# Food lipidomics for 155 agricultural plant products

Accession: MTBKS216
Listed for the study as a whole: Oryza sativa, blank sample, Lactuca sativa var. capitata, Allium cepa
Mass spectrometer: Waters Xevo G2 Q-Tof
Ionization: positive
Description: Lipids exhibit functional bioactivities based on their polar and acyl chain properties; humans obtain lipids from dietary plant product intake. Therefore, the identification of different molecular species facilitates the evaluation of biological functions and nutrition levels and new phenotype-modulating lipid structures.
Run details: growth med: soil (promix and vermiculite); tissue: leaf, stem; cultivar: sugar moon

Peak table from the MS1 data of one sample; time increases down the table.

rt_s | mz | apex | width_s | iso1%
98 | 601.422 | 1.5e3 | 9 | -
98 | 583.403 | 9.2e2 | 1 | -
98 | 920.509 | 6.6e2 | 3 | -
98 | 1051.832 | 4.2e2 | 3 | -
98 | 1034.605 | 3.5e2 | 2 | -
98 | 522.354 | 3.3e2 | 3 | -
98 | 211.170 | 3.3e2 | 3 | -
98 | 904.536 | 4.5e2 | 2 | -
98 | 213.185 | 3.6e2 | 3 | -
99 | 227.200 | 4.6e2 | 4 | -
99 | 114.091 | 3.4e2 | 3 | -
99 | 845.489 | 3.3e2 | 2 | -
99 | 920.522 | 5.6e2 | 1 | -
99 | 617.417 | 3.7e2 | 2 | -
99 | 301.225 | 3.3e2 | 2 | -
100 | 478.291 | 1.1e3 | 4 | 30
100 | 147.926 | 5.3e2 | 3 | -
100 | 920.487 | 3.9e2 | 2 | -
100 | 583.413 | 5.6e2 | 3 | -
100 | 688.487 | 3.7e2 | 1 | -
101 | 149.024 | 7.0e2 | 13 | -
101 | 391.288 | 3.9e2 | 5 | -
101 | 343.295 | 3.8e2 | 2 | -
101 | 328.286 | 9.6e2 | 2 | -
101 | 129.103 | 4.1e2 | 8 | -
101 | 856.530 | 4.1e2 | 3 | -
101 | 255.233 | 3.8e2 | 3 | -
101 | 177.055 | 3.6e2 | 1 | -
101 | 111.094 | 3.4e2 | 2 | -
101 | 598.398 | 3.2e2 | 2 | -
101 | 171.149 | 9.0e2 | 2 | -
101 | 403.227 | 5.5e2 | 4 | -
101 | 128.106 | 6.6e2 | 2 | -
101 | 902.509 | 5.6e2 | 2 | -
102 | 207.160 | 4.2e2 | 2 | -
102 | 857.548 | 3.6e2 | 2 | -
102 | 183.149 | 3.4e2 | 3 | -
102 | 328.281 | 9.4e2 | 3 | -
102 | 602.430 | 6.5e2 | 2 | -
102 | 169.127 | 5.6e2 | 4 | -
102 | 144.980 | 4.7e2 | 4 | -
102 | 118.087 | 3.6e2 | 2 | -
103 | 598.386 | 3.5e2 | 5 | -
103 | 344.313 | 7.3e2 | 4 | -
103 | 602.417 | 5.7e2 | 2 | -
103 | 584.416 | 5.6e2 | 1 | -
103 | 910.773 | 5.4e2 | 3 | -
103 | 303.309 | 9.6e2 | 2 | -
103 | 190.958 | 8.7e2 | 28 | -
103 | 149.935 | 5.3e2 | 3 | -
103 | 910.528 | 4.0e2 | 2 | -
103 | 111.090 | 3.2e2 | 5 | -
104 | 1059.086 | 1.3e3 | 3 | -
104 | 1058.830 | 1.2e3 | 4 | -
104 | 615.411 | 4.5e2 | 2 | -
104 | 600.463 | 4.1e2 | 2 | -
104 | 910.507 | 3.7e2 | 2 | 84
104 | 228.237 | 3.7e2 | 3 | -
104 | 181.120 | 3.5e2 | 3 | -
104 | 1214.049 | 3.2e2 | 4 | -
104 | 521.338 | 1.0e3 | 3 | -
104 | 616.406 | 3.4e2 | 4 | -
105 | 188.962 | 7.1e2 | 2 | -
105 | 303.298 | 5.6e2 | 2 | -
105 | 409.274 | 1.1e3 | 3 | -
105 | 301.219 | 5.9e2 | 1 | -
105 | 632.407 | 3.1e2 | 1 | -
105 | 255.225 | 4.9e2 | 2 | -
105 | 207.160 | 4.7e2 | 2 | -
105 | 478.282 | 4.5e2 | 2 | -
105 | 139.045 | 3.6e2 | 6 | -
106 | 188.957 | 6.9e2 | 2 | -
106 | 615.403 | 5.4e2 | 3 | -
106 | 326.381 | 5.3e2 | 2 | -
106 | 226.163 | 4.7e2 | 2 | -
106 | 600.475 | 3.5e2 | 2 | -
107 | 147.931 | 1.1e3 | 4 | -
107 | 226.160 | 3.7e2 | 2 | -
107 | 170.123 | 6.5e2 | 1 | -
107 | 857.524 | 3.6e2 | 2 | -
107 | 616.413 | 3.2e2 | 3 | -
108 | 332.318 | 3.2e2 | 2 | -
108 | 617.413 | 4.6e2 | 3 | -
108 | 275.166 | 3.9e2 | 3 | -
108 | 199.170 | 9.3e2 | 9 | -
108 | 556.440 | 5.1e2 | 3 | -
108 | 586.434 | 3.8e2 | 5 | -
108 | 149.025 | 5.5e2 | 7 | -
108 | 547.378 | 5.4e2 | 1 | -
108 | 301.213 | 5.2e2 | 2 | -
108 | 273.155 | 4.3e2 | 2 | -
108 | 632.419 | 4.3e2 | 2 | -
109 | 512.409 | 5.6e2 | 3 | -
109 | 349.246 | 5.4e2 | 3 | -
109 | 367.260 | 4.4e2 | 5 | -
109 | 633.397 | 3.7e2 | 3 | -
109 | 548.368 | 3.6e2 | 2 | -
109 | 251.186 | 3.6e2 | 3 | -
109 | 174.129 | 3.6e2 | 3 | -
109 | 1088.217 | 5.5e2 | 4 | -
